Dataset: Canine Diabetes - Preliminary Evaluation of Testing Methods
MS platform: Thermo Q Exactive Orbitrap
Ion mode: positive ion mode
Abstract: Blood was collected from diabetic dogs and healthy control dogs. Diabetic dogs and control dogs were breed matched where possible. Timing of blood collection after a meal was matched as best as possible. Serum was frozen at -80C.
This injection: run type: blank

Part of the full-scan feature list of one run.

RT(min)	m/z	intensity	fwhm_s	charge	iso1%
16.94	152.0464	2.1e5	18	-	-
16.94	443.4090	6.7e4	2	-	-
16.94	123.0488	1.5e5	21	-	-
16.94	145.9791	7.4e4	10	-	-
16.94	90.0083	6.9e4	2	-	-
16.95	92.5030	2.6e5	1	-	-
16.95	145.9536	1.2e5	102	-	-
16.95	156.5998	6.6e4	4	-	-
16.95	196.4934	6.7e4	1	-	-
16.96	131.5705	8.1e4	1	-	-
16.96	112.0469	7.1e4	1	-	-
16.96	89.0080	3.4e5	2	-	-
16.96	134.0317	2.5e5	17	-	-
16.96	90.9766	2.4e5	74	-	-
16.96	153.0441	9.7e4	11	-	-
16.96	121.0153	7.2e4	1	-	-
16.96	141.5280	2.3e5	52	-	-
16.96	70.9910	1.8e5	4	-	-
16.96	206.1395	1.5e5	16	-	-
16.96	183.0095	1.4e5	36	-	-
16.96	177.1131	1.4e5	56	-	-
16.96	137.0372	1.3e5	10	-	-
16.96	110.8965	1.0e5	2	-	-
16.96	185.9824	8.7e4	37	-	-
16.96	99.0135	8.2e4	3	-	-
16.96	244.1900	7.4e4	2	-	-
16.97	140.0678	1.5e5	19	-	-
16.97	114.5182	9.3e4	5	-	-
16.97	92.5031	2.8e5	3	-	-
16.97	111.1423	9.4e4	2	-	-
16.97	104.0301	9.4e4	3	-	-
16.97	312.1921	9.3e4	23	-	-
16.97	133.0755	7.8e4	9	-	-
16.97	86.0963	7.1e4	13	-	-
16.97	188.9780	3.8e5	115	-	-
16.97	122.0963	1.9e5	23	-	-
16.97	442.4064	1.5e5	10	-	-
16.97	108.0808	1.3e5	19	-	-
16.98	74.0964	4.2e5	11	-	-
16.98	143.9583	2.9e5	182	-	-
16.98	102.1277	2.0e5	16	-	-
16.98	610.1831	1.2e5	17	-	-
16.98	212.1177	1.2e5	33	-	-
16.98	629.5154	1.1e5	10	-	-
16.98	444.3822	8.0e4	10	-	-
16.98	162.1022	7.4e4	9	-	-
16.98	999.2830	7.3e4	3	-	-
16.98	91.0084	3.6e5	5	-	-
16.98	116.1068	1.1e5	19	-	-
16.98	130.0348	8.8e4	7	-	-
16.98	130.1589	7.6e4	2	-	-
16.98	81.5204	3.5e5	11	-	-
16.98	171.1488	3.4e5	62	1	15
16.98	90.0084	7.3e4	2	-	-
16.99	111.0524	2.4e5	2	-	-
16.99	850.2469	8.6e4	4	-	-
16.99	219.9753	7.0e4	9	-	-
16.99	248.1699	2.0e5	69	-	-
16.99	92.0063	1.2e5	7	-	-
16.99	716.6172	1.2e5	10	1	53
16.99	89.0081	2.6e5	1	-	-
16.99	227.0155	2.4e5	22	-	-
16.99	353.2181	1.5e5	16	-	-
16.99	555.4794	8.2e4	13	-	-
16.99	998.2841	7.6e4	10	-	-
17.00	165.1131	5.4e5	80	-	-
17.00	230.1393	1.6e5	26	-	-
17.00	125.0820	5.5e5	128	-	-
17.00	100.1120	3.5e5	22	-	-
17.00	72.0808	8.6e4	11	-	-
17.01	111.0915	2.9e5	5	-	-
17.01	127.0863	2.6e5	2	-	-
17.01	84.0576	1.6e5	1	-	-
17.01	154.0976	4.6e5	3	-	-
17.01	175.0979	3.6e5	2	-	-
17.01	139.0739	3.4e5	4	-	-
17.01	119.0814	2.6e5	6	-	-
17.01	150.1026	1.9e5	3	-	-
17.01	151.0975	1.6e5	5	-	-
17.01	76.0393	1.5e5	2	-	-
17.01	90.0549	1.1e5	6	-	-
17.01	75.0553	9.0e4	1	-	-
17.01	102.0549	8.5e4	19	-	-
17.01	126.1021	6.6e4	2	-	-
17.02	169.0844	1.8e5	3	-	-
17.02	83.0797	1.4e5	6	-	-
17.02	146.0711	1.0e5	5	-	-
17.02	181.0842	9.4e4	1	-	-
17.02	223.0957	8.8e4	4	-	-
17.02	118.0495	8.5e4	3	-	-
17.02	181.1077	3.6e5	3	-	-
17.02	80.0495	1.8e5	4	-	-
17.02	119.0479	7.1e4	1	-	-
17.02	115.0749	1.8e5	7	-	-
17.02	86.0600	1.6e5	5	-	-
17.02	83.0405	1.4e5	9	-	-
17.02	156.0763	9.8e4	4	-	-
17.02	177.0543	8.7e4	4	-	-
17.02	139.0864	7.1e4	3	-	-
17.03	195.0871	3.1e5	20	-	-
17.03	159.0662	2.8e5	6	-	-
17.03	129.0653	1.6e5	4	-	-
17.03	112.0869	1.4e5	3	-	-
17.03	199.0848	1.3e5	4	-	-
17.03	143.0701	7.3e4	3	-	-
17.03	200.0925	4.4e5	4	-	-
17.03	150.0899	2.4e5	4	-	-
17.03	119.0604	1.4e5	7	-	-
17.03	233.1262	1.3e5	3	-	-
17.03	72.0682	1.1e5	3	-	-
17.03	83.0813	1.0e5	2	-	-
17.03	187.0971	9.2e4	2	-	-
17.03	185.1166	6.8e4	3	-	-
17.03	136.0503	4.1e5	4	-	-
17.03	100.0522	2.3e5	4	-	-
17.03	139.0692	1.3e5	6	-	-
17.03	157.0855	1.0e5	4	-	-
17.03	164.0814	9.9e4	3	-	-
17.03	120.0679	8.0e4	4	-	-
17.04	108.0557	5.7e5	10	-	-
17.04	189.1132	4.7e5	5	1	10
17.04	84.0443	4.1e5	5	1	3
17.04	215.1160	4.1e5	6	-	-
17.04	109.0396	2.6e5	4	-	-
17.04	82.0417	1.9e5	2	-	-
17.04	141.0657	1.8e5	5	-	-
17.04	161.0942	1.5e5	3	-	-
17.04	169.1219	8.2e4	6	-	-
17.04	201.0998	6.6e4	2	-	-
17.04	191.0922	3.2e5	4	-	-
17.04	185.1532	7.4e4	4	-	-
17.04	164.1058	1.1e5	3	-	-
17.04	85.0524	9.6e4	4	-	-
17.05	194.1158	2.9e5	4	-	-
17.05	225.0976	2.0e5	5	-	-
17.05	121.0754	1.2e5	7	-	-
17.05	221.1223	1.0e5	5	-	-
17.05	171.1376	9.8e4	5	-	-
17.05	154.0609	6.9e4	3	-	-
17.05	79.0416	1.6e5	2	-	-
17.05	122.0668	1.6e5	8	-	-
17.05	109.0632	4.4e5	6	1	6
17.05	166.0853	2.9e5	5	-	-
17.05	122.0473	2.0e5	4	-	-
17.05	150.0976	1.2e5	7	-	-
17.06	129.0905	1.2e5	10	-	-
17.06	175.0862	1.5e5	5	-	-
17.06	173.0819	1.7e5	6	-	-
17.06	139.1114	9.4e4	4	-	-
17.06	127.0631	8.0e4	2	-	-
17.07	199.1687	2.7e5	8	-	-
17.07	106.0525	1.8e5	7	-	-
17.07	106.0400	1.1e5	8	-	-
17.07	122.0836	1.1e5	5	-	-
17.07	137.0585	8.6e4	5	-	-
17.07	154.0924	4.2e5	6	-	-
17.07	115.0499	3.0e5	6	-	-
17.07	180.0890	2.2e5	8	-	-
17.07	248.1134	1.4e5	6	-	-
17.07	143.1064	1.2e5	5	-	-
17.07	154.0863	7.7e4	5	-	-
17.07	82.0418	2.4e5	5	-	-
17.07	101.0596	2.0e5	11	-	-
17.07	85.0759	1.5e5	5	-	-
17.07	157.1218	9.4e4	7	-	-
17.08	83.0811	7.2e4	2	-	-
17.08	127.0692	3.6e5	4	-	-
17.09	177.1020	2.8e5	7	-	-
17.09	168.0891	1.2e5	8	-	-
17.09	244.1378	8.9e4	5	-	-
17.10	166.0608	2.4e5	7	-	-
17.10	166.1082	1.2e5	7	-	-
17.10	134.0601	1.1e5	6	-	-
17.10	149.0341	8.2e4	4	-	-
17.10	148.0744	1.9e5	9	-	-
17.11	137.0943	2.3e5	11	-	-
17.11	85.0647	1.2e5	7	-	-
17.11	181.0985	8.4e4	4	-	-
17.11	124.0764	4.6e5	8	-	-
17.11	81.0266	1.1e5	2	-	-
17.12	135.0383	9.0e4	3	-	-
17.13	150.0789	3.4e5	10	-	-
17.13	97.0396	2.2e5	12	-	-
17.13	91.0290	9.6e4	2	-	-
17.13	149.0316	6.8e4	7	-	-
17.14	151.0882	7.3e4	3	-	-
17.15	123.0433	2.6e5	2	-	-
17.15	207.0870	1.1e5	9	-	-
17.15	126.0424	6.7e4	5	-	-
17.15	95.0496	8.7e4	7	-	-
17.16	150.0659	2.6e5	13	-	-
17.16	153.0769	8.5e4	5	-	-
17.16	87.0440	8.1e4	8	-	-
17.16	161.0309	7.7e4	3	-	-
17.20	175.0980	1.6e5	6	-	-
17.20	135.1202	1.5e5	7	-	-
17.20	133.0591	6.9e4	2	-	-
17.20	85.0647	6.6e4	2	-	-
17.20	136.0760	3.6e5	9	-	-
17.20	162.0787	3.6e5	8	-	-
17.20	91.0290	1.9e5	5	-	-
17.21	123.0430	1.5e5	2	-	-
17.21	135.0367	1.3e5	4	-	-
17.21	123.1167	1.2e5	2	-	-
17.21	135.1222	9.9e4	3	-	-
17.30	84.0681	3.4e5	6	1	3
17.31	83.0854	7.2e4	3	-	-
17.36	83.0854	7.9e4	3	-	-
17.39	86.0235	1.2e5	8	-	-
17.41	83.0854	9.4e4	3	-	-
17.42	86.0235	1.1e5	1	-	-
17.42	83.0854	9.7e4	3	-	-
